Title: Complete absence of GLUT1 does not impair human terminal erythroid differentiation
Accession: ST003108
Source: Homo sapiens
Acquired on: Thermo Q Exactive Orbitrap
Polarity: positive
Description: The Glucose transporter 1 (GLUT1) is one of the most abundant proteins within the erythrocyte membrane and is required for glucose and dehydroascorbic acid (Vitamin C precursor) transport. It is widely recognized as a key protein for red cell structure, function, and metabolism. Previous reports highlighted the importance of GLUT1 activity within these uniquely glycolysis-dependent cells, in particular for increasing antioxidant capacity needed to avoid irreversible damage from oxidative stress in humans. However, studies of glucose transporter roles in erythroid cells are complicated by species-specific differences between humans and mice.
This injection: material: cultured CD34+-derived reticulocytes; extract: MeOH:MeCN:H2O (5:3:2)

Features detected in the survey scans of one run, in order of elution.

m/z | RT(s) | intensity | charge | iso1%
367.209 | 112 | 1.5e5 | - | -
111.519 | 112 | 1.1e5 | - | -
182.962 | 112 | 1.0e5 | - | -
112.520 | 112 | 9.9e4 | - | -
89.060 | 112 | 9.5e4 | - | -
257.222 | 112 | 9.2e4 | - | -
180.065 | 112 | 9.2e4 | - | -
378.154 | 112 | 8.5e4 | - | -
177.127 | 112 | 6.7e4 | - | -
331.128 | 112 | 5.8e4 | - | -
382.271 | 112 | 5.2e4 | - | -
195.993 | 112 | 5.0e4 | - | -
167.986 | 112 | 4.5e4 | - | -
125.964 | 112 | 3.9e4 | - | -
215.984 | 112 | 3.4e4 | - | -
207.099 | 112 | 3.1e4 | - | -
345.144 | 112 | 2.9e4 | - | -
157.989 | 112 | 2.3e4 | - | -
813.546 | 112 | 2.1e4 | - | -
354.932 | 112 | 2.0e4 | - | -
261.017 | 112 | 1.9e5 | - | -
259.016 | 112 | 1.6e5 | - | -
217.990 | 112 | 1.2e5 | - | -
140.068 | 112 | 1.2e5 | - | -
255.113 | 112 | 1.2e5 | - | -
165.991 | 112 | 1.0e5 | - | -
327.216 | 112 | 9.7e4 | - | -
140.951 | 112 | 8.9e4 | - | -
196.097 | 112 | 8.6e4 | - | -
207.159 | 112 | 8.5e4 | - | -
211.169 | 112 | 7.6e4 | - | -
176.953 | 112 | 6.5e4 | - | -
263.012 | 112 | 6.2e4 | - | -
132.531 | 112 | 5.3e4 | - | -
251.162 | 112 | 4.9e4 | - | -
152.016 | 112 | 4.0e4 | - | -
544.337 | 112 | 4.0e4 | - | -
209.013 | 112 | 3.7e4 | - | -
213.185 | 112 | 3.0e4 | - | -
101.012 | 112 | 2.7e4 | - | -
124.957 | 112 | 2.3e4 | - | -
195.101 | 112 | 2.2e4 | - | -
183.078 | 113 | 2.3e5 | - | -
159.065 | 113 | 2.3e5 | - | -
236.113 | 113 | 1.7e5 | - | -
466.329 | 113 | 1.4e5 | 1 | 22
241.068 | 113 | 1.4e5 | - | -
149.060 | 113 | 1.4e5 | - | -
528.180 | 113 | 1.0e5 | - | -
155.047 | 113 | 7.3e4 | - | -
268.063 | 113 | 5.4e4 | - | -
140.991 | 113 | 5.4e4 | - | -
183.010 | 113 | 3.3e4 | - | -
196.017 | 113 | 3.1e4 | - | -
124.965 | 113 | 2.6e4 | - | -
238.178 | 113 | 1.2e5 | - | -
217.081 | 113 | 6.6e4 | - | -
195.102 | 113 | 5.3e4 | - | -
112.518 | 113 | 3.8e4 | - | -
149.096 | 113 | 3.8e4 | - | -
223.988 | 113 | 1.9e5 | - | -
357.088 | 113 | 1.8e5 | - | -
131.534 | 113 | 1.4e5 | - | -
200.164 | 113 | 1.4e5 | - | -
207.018 | 113 | 8.6e4 | - | -
222.146 | 113 | 7.6e4 | - | -
114.038 | 113 | 7.5e4 | - | -
198.185 | 113 | 7.2e4 | - | -
99.014 | 113 | 7.0e4 | - | -
183.138 | 113 | 5.5e4 | - | -
271.274 | 113 | 4.7e4 | - | -
181.159 | 113 | 4.0e4 | - | -
213.983 | 113 | 4.0e4 | - | -
163.148 | 113 | 3.5e4 | - | -
199.133 | 113 | 2.4e4 | - | -
161.096 | 113 | 1.6e4 | - | -
207.124 | 114 | 7.6e4 | - | -
318.300 | 114 | 6.3e4 | - | -
90.009 | 114 | 6.1e4 | - | -
480.345 | 114 | 5.6e4 | - | -
195.114 | 114 | 5.4e4 | - | -
165.127 | 114 | 3.3e4 | - | -
135.003 | 114 | 3.2e4 | - | -
147.117 | 114 | 2.7e4 | - | -
225.149 | 114 | 2.6e4 | - | -
224.988 | 114 | 2.2e4 | - | -
217.957 | 114 | 1.9e4 | - | -
307.151 | 114 | 1.8e4 | - | -
245.211 | 114 | 1.7e4 | - | -
405.284 | 114 | 1.5e5 | - | -
285.290 | 114 | 1.4e5 | - | -
171.149 | 114 | 1.4e5 | - | -
145.104 | 114 | 1.2e5 | - | -
186.222 | 114 | 1.1e5 | - | -
290.269 | 114 | 1.0e5 | - | -
163.991 | 114 | 9.6e4 | - | -
369.263 | 114 | 5.6e4 | - | -
384.295 | 114 | 5.1e4 | - | -
362.217 | 114 | 3.7e4 | - | -
122.964 | 114 | 3.4e4 | - | -
367.173 | 114 | 3.3e4 | - | -
478.329 | 114 | 2.8e4 | - | -
347.160 | 114 | 2.1e4 | - | -
226.951 | 114 | 1.8e4 | - | -
116.107 | 114 | 1.3e4 | - | -
387.274 | 115 | 2.1e5 | 1 | 22
100.064 | 115 | 1.8e5 | - | -
151.112 | 115 | 1.6e5 | - | -
72.069 | 115 | 1.3e5 | - | -
203.107 | 115 | 8.1e4 | - | -
422.311 | 115 | 7.2e4 | - | -
90.977 | 115 | 7.0e4 | - | -
99.056 | 115 | 6.6e4 | - | -
200.996 | 115 | 6.3e4 | - | -
188.128 | 115 | 4.3e4 | - | -
181.122 | 115 | 3.3e4 | - | -
190.967 | 115 | 2.6e4 | - | -
108.518 | 115 | 2.5e4 | - | -
434.050 | 115 | 2.2e4 | - | -
216.141 | 115 | 1.9e4 | - | -
136.087 | 115 | 1.7e4 | - | -
163.115 | 115 | 8.0e4 | - | -
80.949 | 115 | 7.0e4 | - | -
330.227 | 115 | 2.7e4 | - | -
207.138 | 115 | 2.6e4 | - | -
82.946 | 115 | 2.5e4 | - | -
249.148 | 115 | 2.5e4 | - | -
237.148 | 115 | 2.5e4 | - | -
167.143 | 115 | 2.4e4 | - | -
265.142 | 115 | 1.4e4 | - | -
99.014 | 116 | 5.4e4 | - | -
228.232 | 116 | 7.1e4 | - | -
227.200 | 116 | 6.1e4 | - | -
127.094 | 116 | 2.8e4 | - | -
622.407 | 116 | 1.7e4 | - | -
197.154 | 117 | 1.3e5 | - | -
240.232 | 117 | 1.3e5 | - | -
179.143 | 117 | 1.1e5 | - | -
298.274 | 117 | 1.1e5 | - | -
255.113 | 117 | 8.9e4 | - | -
244.263 | 117 | 8.5e4 | - | -
133.101 | 117 | 6.9e4 | - | -
161.132 | 117 | 6.9e4 | - | -
258.206 | 117 | 5.4e4 | - | -
191.104 | 117 | 5.1e4 | - | -
187.130 | 117 | 4.9e4 | - | -
102.037 | 117 | 4.6e4 | - | -
205.017 | 117 | 4.6e4 | - | -
280.263 | 117 | 4.3e4 | - | -
215.164 | 117 | 3.0e4 | - | -
357.246 | 117 | 2.5e4 | - | -
221.153 | 117 | 2.5e4 | - | -
141.127 | 117 | 2.5e4 | - | -
93.070 | 117 | 2.0e4 | - | -
311.221 | 117 | 2.0e4 | - | -
265.179 | 117 | 2.0e4 | - | -
357.301 | 117 | 1.8e4 | - | -
258.170 | 117 | 1.5e4 | - | -
352.224 | 117 | 1.7e5 | - | -
259.169 | 117 | 1.2e5 | - | -
153.127 | 117 | 6.5e4 | - | -
144.138 | 117 | 4.1e4 | - | -
407.756 | 117 | 3.8e4 | - | -
357.049 | 117 | 3.1e4 | - | -
286.274 | 117 | 3.0e4 | - | -
345.144 | 117 | 3.0e4 | - | -
341.251 | 117 | 2.9e4 | - | -
289.201 | 117 | 2.5e4 | - | -
406.747 | 117 | 2.2e4 | - | -
155.143 | 117 | 2.2e4 | - | -
140.089 | 117 | 2.2e4 | - | -
225.185 | 117 | 2.1e4 | - | -
283.117 | 117 | 2.0e4 | - | -
934.639 | 117 | 1.7e4 | - | -
88.113 | 117 | 1.4e4 | - | -
254.248 | 117 | 7.9e4 | - | -
277.216 | 117 | 4.9e4 | - | -
195.138 | 117 | 4.7e4 | - | -
375.211 | 117 | 2.9e4 | - | -
299.061 | 118 | 1.8e5 | - | -
299.110 | 118 | 1.4e5 | - | -
329.316 | 118 | 1.4e5 | - | -
277.128 | 118 | 1.1e5 | - | -
387.274 | 118 | 7.5e4 | - | -
282.050 | 118 | 5.1e4 | - | -
181.159 | 118 | 2.3e4 | - | -
253.264 | 118 | 2.3e5 | 1 | 18
405.284 | 118 | 1.2e5 | - | -
339.054 | 118 | 6.7e4 | - | -
270.315 | 118 | 6.0e4 | - | -
103.076 | 118 | 3.2e4 | - | -
123.965 | 118 | 1.3e4 | - | -
510.355 | 119 | 2.3e5 | 1 | 25
282.279 | 119 | 1.5e5 | - | -
313.321 | 119 | 9.8e4 | - | -
233.115 | 119 | 5.4e4 | - | -
532.337 | 119 | 4.1e4 | - | -
367.336 | 119 | 2.2e4 | - | -
342.373 | 119 | 1.8e4 | - | -
408.258 | 119 | 1.6e4 | - | -
235.130 | 119 | 1.4e4 | - | -
241.216 | 119 | 1.1e4 | - | -
272.258 | 119 | 2.2e5 | 1 | 16
316.321 | 119 | 1.5e5 | 1 | 26
372.310 | 119 | 1.5e5 | - | -
267.279 | 119 | 9.7e4 | - | -
284.295 | 119 | 8.8e4 | - | -
273.253 | 119 | 8.1e4 | - | -
269.128 | 119 | 6.7e4 | - | -
261.110 | 119 | 6.5e4 | - | -
163.075 | 119 | 4.5e4 | - | -
151.148 | 119 | 3.1e4 | - | -
268.263 | 119 | 2.2e4 | - | -
269.211 | 119 | 1.9e4 | - | -
703.213 | 119 | 1.6e4 | - | -
790.564 | 119 | 1.4e4 | - | -
213.110 | 120 | 2.3e5 | - | -
175.148 | 120 | 2.3e5 | 1 | 13
69.071 | 120 | 1.5e5 | - | -
191.128 | 120 | 1.2e5 | - | -
266.151 | 120 | 7.7e4 | - | -
366.264 | 120 | 6.6e4 | - | -
194.081 | 120 | 5.3e4 | - | -
426.321 | 120 | 5.0e4 | - | -
354.318 | 120 | 4.6e4 | - | -
73.029 | 120 | 3.9e4 | - | -
212.237 | 120 | 3.2e4 | - | -
82.066 | 120 | 3.2e4 | - | -
229.180 | 120 | 3.1e4 | - | -
360.229 | 120 | 2.6e4 | - | -
725.556 | 120 | 2.2e4 | - | -
702.213 | 120 | 2.0e4 | - | -
772.583 | 120 | 1.7e4 | - | -
97.102 | 120 | 1.7e4 | - | -
706.537 | 120 | 1.5e4 | - | -
185.077 | 120 | 1.4e4 | - | -
786.599 | 120 | 1.8e5 | - | -
746.604 | 120 | 1.4e5 | - | -
703.574 | 120 | 1.4e5 | 1 | 43
811.667 | 120 | 1.3e5 | 1 | 56
788.615 | 120 | 9.2e4 | 1 | 53
91.055 | 120 | 9.0e4 | - | -
400.222 | 120 | 8.3e4 | - | -
731.605 | 120 | 6.9e4 | 1 | 49
398.326 | 120 | 6.1e4 | - | -
262.253 | 120 | 5.9e4 | - | -
732.553 | 120 | 5.4e4 | 1 | 52
684.163 | 120 | 5.1e4 | 1 | 44
500.379 | 120 | 4.8e4 | - | -
614.181 | 120 | 4.4e4 | 1 | 50
744.588 | 120 | 4.1e4 | - | -
397.323 | 120 | 3.8e4 | - | -
729.589 | 120 | 3.3e4 | - | -
100.040 | 120 | 3.2e4 | - | -
780.588 | 120 | 3.2e4 | - | -
774.599 | 120 | 2.9e4 | - | -
773.623 | 120 | 2.8e4 | - | -
757.621 | 120 | 2.7e4 | - | -
746.568 | 120 | 2.5e4 | 1 | 53
809.651 | 120 | 2.2e4 | - | -
823.638 | 120 | 2.1e4 | - | -
820.618 | 120 | 1.9e4 | - | -
669.179 | 120 | 1.9e4 | - | -
773.587 | 120 | 1.7e4 | - | -
755.576 | 120 | 1.7e4 | - | -
759.632 | 120 | 1.6e4 | - | -
838.629 | 120 | 1.4e4 | - | -
717.589 | 120 | 1.2e4 | - | -
264.090 | 120 | 1.9e5 | - | -
327.337 | 120 | 1.7e5 | 1 | 22
225.043 | 120 | 1.2e5 | - | -
255.159 | 120 | 1.2e5 | - | -
263.056 | 120 | 1.0e5 | - | -
115.112 | 120 | 9.3e4 | - | -
785.650 | 120 | 6.1e4 | 1 | 54
208.031 | 120 | 4.3e4 | - | -
227.057 | 120 | 4.1e4 | - | -
386.326 | 120 | 3.8e4 | - | -
272.294 | 120 | 3.5e4 | - | -
366.240 | 120 | 2.6e4 | - | -
753.559 | 120 | 1.7e4 | - | -
163.112 | 121 | 1.9e5 | 1 | 10
424.342 | 121 | 1.9e5 | 1 | 25
199.180 | 121 | 3.4e4 | - | -
123.081 | 121 | 2.7e4 | - | -
782.602 | 121 | 1.5e4 | - | -
450.290 | 121 | 1.3e4 | - | -
277.180 | 121 | 2.3e5 | 1 | 16
279.093 | 121 | 2.1e5 | - | -
313.237 | 121 | 2.0e5 | - | -
298.347 | 121 | 1.5e5 | - | -
109.065 | 121 | 1.1e5 | - | -
339.154 | 121 | 9.8e4 | - | -
161.096 | 121 | 9.6e4 | - | -
270.279 | 121 | 9.0e4 | - | -
262.144 | 121 | 8.5e4 | - | -
355.302 | 121 | 6.0e4 | - | -
203.107 | 121 | 5.9e4 | - | -
601.374 | 121 | 5.8e4 | 2 | 66
645.400 | 121 | 3.6e4 | 2 | 49
165.127 | 121 | 1.6e4 | - | -
323.185 | 122 | 1.8e5 | - | -
192.138 | 122 | 1.1e5 | - | -
579.361 | 122 | 6.7e4 | 2 | 63
346.331 | 122 | 6.3e4 | - | -
107.050 | 122 | 5.6e4 | - | -
573.031 | 122 | 5.0e4 | - | -
623.387 | 122 | 4.3e4 | 2 | 71
125.000 | 122 | 4.2e4 | - | -
571.034 | 122 | 3.6e4 | - | -
259.169 | 122 | 9.5e4 | - | -
557.348 | 122 | 7.1e4 | 2 | 72
71.061 | 122 | 5.6e4 | - | -
423.235 | 122 | 4.6e4 | - | -
181.122 | 122 | 3.4e4 | - | -
395.242 | 122 | 3.3e4 | - | -
283.190 | 122 | 1.7e4 | - | -
72.082 | 122 | 1.7e4 | - | -
184.073 | 123 | 2.1e5 | 1 | 6
513.321 | 123 | 1.5e5 | 2 | 60
251.000 | 123 | 1.1e5 | - | -
535.335 | 123 | 1.1e5 | 2 | 71
98.985 | 123 | 6.8e4 | - | -
242.211 | 123 | 4.6e4 | - | -
247.130 | 123 | 4.0e4 | - | -
418.279 | 123 | 3.9e4 | - | -
141.085 | 123 | 3.6e4 | - | -
636.423 | 123 | 3.3e4 | - | -
209.117 | 123 | 3.0e4 | - | -
774.634 | 123 | 2.9e4 | - | -
75.056 | 123 | 2.7e4 | - | -
117.066 | 123 | 2.5e4 | - | -
255.232 | 123 | 2.5e4 | - | -
142.111 | 123 | 1.3e4 | - | -
198.185 | 123 | 2.4e5 | - | -
333.167 | 123 | 1.7e5 | - | -
402.357 | 123 | 1.6e5 | - | -
469.295 | 123 | 1.6e5 | 2 | 49
794.604 | 123 | 1.5e5 | - | -
491.308 | 123 | 1.5e5 | 2 | 67
785.588 | 123 | 1.4e5 | - | -
331.002 | 123 | 9.3e4 | - | -
787.603 | 123 | 8.0e4 | - | -
447.282 | 123 | 7.7e4 | 2 | 35
812.611 | 123 | 6.7e4 | 1 | 38
289.673 | 123 | 6.5e4 | 2 | 36
747.608 | 123 | 6.2e4 | 1 | 50
269.128 | 123 | 6.2e4 | - | -
314.341 | 123 | 6.1e4 | - | -
299.183 | 123 | 6.0e4 | - | -
252.997 | 123 | 6.0e4 | - | -
348.990 | 123 | 5.7e4 | - | -
772.620 | 123 | 5.6e4 | - | -
350.987 | 123 | 5.3e4 | - | -
293.174 | 123 | 4.6e4 | - | -
277.201 | 123 | 4.6e4 | - | -
268.263 | 123 | 3.7e4 | - | -
754.572 | 123 | 3.5e4 | - | -
290.673 | 123 | 3.5e4 | - | -
471.773 | 123 | 3.3e4 | - | -
778.574 | 123 | 3.3e4 | - | -
763.595 | 123 | 3.2e4 | - | -
480.213 | 123 | 3.2e4 | - | -
264.195 | 123 | 3.1e4 | - | -
752.557 | 123 | 3.0e4 | - | -
237.112 | 123 | 2.7e4 | - | -
822.635 | 123 | 2.7e4 | - | -
801.676 | 123 | 2.7e4 | 1 | 58
381.329 | 123 | 2.6e4 | - | -
322.258 | 123 | 2.5e4 | - | -
294.227 | 123 | 2.3e4 | - | -
327.271 | 123 | 2.3e4 | - | -
836.614 | 123 | 2.0e4 | - | -
745.592 | 123 | 1.9e4 | - | -
796.581 | 123 | 1.9e4 | - | -
241.180 | 123 | 1.5e4 | - | -
268.300 | 123 | 1.4e4 | - | -
330.227 | 123 | 1.3e4 | - | -
207.174 | 123 | 1.3e4 | - | -
478.321 | 123 | 1.9e5 | 1 | 36
823.657 | 123 | 1.4e5 | 1 | 60
393.308 | 123 | 9.7e4 | - | -
423.323 | 123 | 8.1e4 | 1 | 35
393.286 | 123 | 6.1e4 | - | -
464.349 | 123 | 5.2e4 | - | -
229.068 | 123 | 4.2e4 | - | -
832.504 | 123 | 3.7e4 | - | -
73.066 | 123 | 3.3e4 | - | -
249.185 | 123 | 2.2e4 | - | -
289.177 | 123 | 1.6e4 | - | -
239.664 | 124 | 1.5e5 | 2 | 35
286.310 | 124 | 1.3e5 | 1 | 20
373.080 | 124 | 9.1e4 | - | -
437.193 | 124 | 8.8e4 | - | -
428.373 | 124 | 8.0e4 | 1 | 25
415.211 | 124 | 7.7e4 | - | -
391.091 | 124 | 6.4e4 | - | -
372.347 | 124 | 5.9e4 | - | -
744.452 | 124 | 4.1e4 | - | -
788.478 | 124 | 3.7e4 | - | -
